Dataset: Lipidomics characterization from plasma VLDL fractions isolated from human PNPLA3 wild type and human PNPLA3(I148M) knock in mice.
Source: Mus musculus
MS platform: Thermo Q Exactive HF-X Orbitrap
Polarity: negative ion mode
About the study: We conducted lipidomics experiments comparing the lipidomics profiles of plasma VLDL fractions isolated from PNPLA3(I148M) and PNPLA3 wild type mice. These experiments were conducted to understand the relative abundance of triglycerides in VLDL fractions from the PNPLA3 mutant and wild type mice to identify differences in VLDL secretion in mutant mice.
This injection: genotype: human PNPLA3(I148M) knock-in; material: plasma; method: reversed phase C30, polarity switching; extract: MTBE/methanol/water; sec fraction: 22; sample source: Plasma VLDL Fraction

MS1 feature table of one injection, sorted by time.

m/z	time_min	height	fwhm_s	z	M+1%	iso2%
227.907	0.74	1.3e5	8	-	-	-
222.898	0.74	1.3e5	32	-	-	-
214.879	0.74	1.2e5	5	-	-	-
267.919	0.74	8.8e4	10	-	-	-
248.850	0.74	8.2e4	7	-	-	-
224.993	0.76	6.9e4	13	-	-	-
331.973	0.76	5.2e4	13	-	-	-
285.909	0.77	2.0e5	4	-	-	-
239.903	0.77	1.7e5	4	-	-	-
247.105	0.77	1.0e5	4	-	-	-
200.919	0.77	1.0e5	7	-	-	-
246.853	0.77	9.6e4	10	-	-	-
202.918	0.77	8.1e4	3	-	-	-
500.907	0.77	5.1e4	11	-	-	-
242.177	0.77	5.1e4	25	-	-	-
456.898	0.79	5.3e4	19	-	-	-
426.887	0.80	6.3e4	33	-	-	-
249.002	0.85	1.9e5	9	-	-	-
568.893	0.86	5.2e4	6	-	-	-
357.905	0.88	8.4e4	44	-	-	-
329.109	0.88	8.0e4	52	-	-	-
550.881	0.88	6.2e4	30	-	-	-
369.879	0.89	1.3e5	43	-	-	-
424.889	0.89	1.3e5	36	-	-	-
225.796	0.89	8.8e4	8	-	-	-
582.909	0.89	5.1e4	6	-	-	-
378.933	0.92	1.5e5	36	-	-	-
224.987	0.98	1.4e5	6	-	-	-
301.524	0.98	7.2e4	6	-	-	-
268.801	1.00	2.1e5	4	-	-	-
223.839	1.00	2.0e5	4	-	-	-
228.903	1.00	1.9e5	4	-	-	-
286.862	1.00	1.6e5	4	-	-	-
296.890	1.01	2.1e5	5	-	-	-
307.898	1.01	2.0e5	5	-	-	-
240.929	1.01	2.0e5	4	-	-	-
218.965	1.01	1.6e5	5	-	-	-
335.835	1.01	1.3e5	4	-	-	-
351.942	1.01	1.3e5	4	-	-	-
374.907	1.01	1.2e5	5	-	-	-
384.936	1.01	1.0e5	13	-	-	-
249.118	1.01	6.0e4	7	-	-	-
225.897	1.03	1.8e5	6	-	-	-
492.875	1.03	1.8e5	14	-	-	-
222.878	1.03	1.3e5	5	-	-	-
213.873	1.03	1.1e5	5	-	-	-
458.914	1.03	1.0e5	15	-	-	-
462.908	1.03	9.9e4	14	-	-	-
248.730	1.03	8.4e4	64	-	-	-
262.990	1.03	5.1e4	22	-	-	-
494.872	1.04	1.8e5	16	-	-	-
496.869	1.04	1.3e5	14	-	-	-
460.911	1.04	1.2e5	13	-	-	-
498.866	1.04	6.7e4	19	-	-	-
248.830	1.04	6.1e4	72	-	-	-
490.878	1.04	5.9e4	12	-	-	-
216.879	1.04	5.9e4	5	-	-	-
306.106	1.06	6.9e4	11	-	-	-
508.888	1.07	1.1e5	12	-	-	-
226.966	1.07	7.0e4	36	-	-	-
208.073	1.07	6.9e4	43	-	-	-
298.130	1.07	6.1e4	11	-	-	-
532.827	1.07	5.9e4	10	-	-	-
550.780	1.07	5.1e4	8	-	-	-
212.952	1.07	5.0e4	7	-	-	-
246.906	1.09	2.1e5	12	-	-	-
244.908	1.09	2.0e5	12	-	-	-
284.114	1.09	9.4e4	9	-	-	-
227.093	1.09	5.4e4	10	-	-	-
542.850	1.10	1.1e5	15	-	-	-
540.855	1.10	9.3e4	23	-	-	-
251.096	1.10	6.9e4	9	-	-	-
474.927	1.12	6.5e4	19	-	-	-
228.160	1.12	6.1e4	9	-	-	-
510.884	1.14	1.5e5	13	-	-	-
530.830	1.14	9.3e4	15	-	-	-
227.071	1.14	8.0e4	8	-	-	-
578.870	1.14	5.8e4	8	-	-	-
224.989	1.15	7.6e4	8	-	-	-
225.007	1.15	6.2e4	11	-	-	-
500.907	1.15	6.0e4	17	-	-	-
224.803	1.17	1.2e5	41	-	-	-
512.881	1.17	5.8e4	15	-	-	-
447.135	1.18	1.9e5	10	1	23	-
528.833	1.18	1.0e5	14	-	-	-
544.846	1.18	9.7e4	18	-	-	-
456.898	1.18	5.7e4	13	-	-	-
271.062	1.20	2.1e5	9	-	-	-
239.130	1.20	5.6e4	11	-	-	-
299.027	1.20	5.6e4	8	-	-	-
237.076	1.20	5.4e4	25	-	-	-
305.119	1.21	6.7e4	10	-	-	-
261.135	1.21	5.4e4	5	-	-	-
259.816	1.23	1.4e5	16	-	-	-
213.056	1.23	9.8e4	12	-	-	-
258.135	1.23	8.6e4	7	-	-	-
250.161	1.23	5.0e4	31	-	-	-
550.945	1.23	5.0e4	26	-	-	-
248.940	1.24	1.6e5	12	-	-	-
844.948	1.24	8.9e4	19	-	-	-
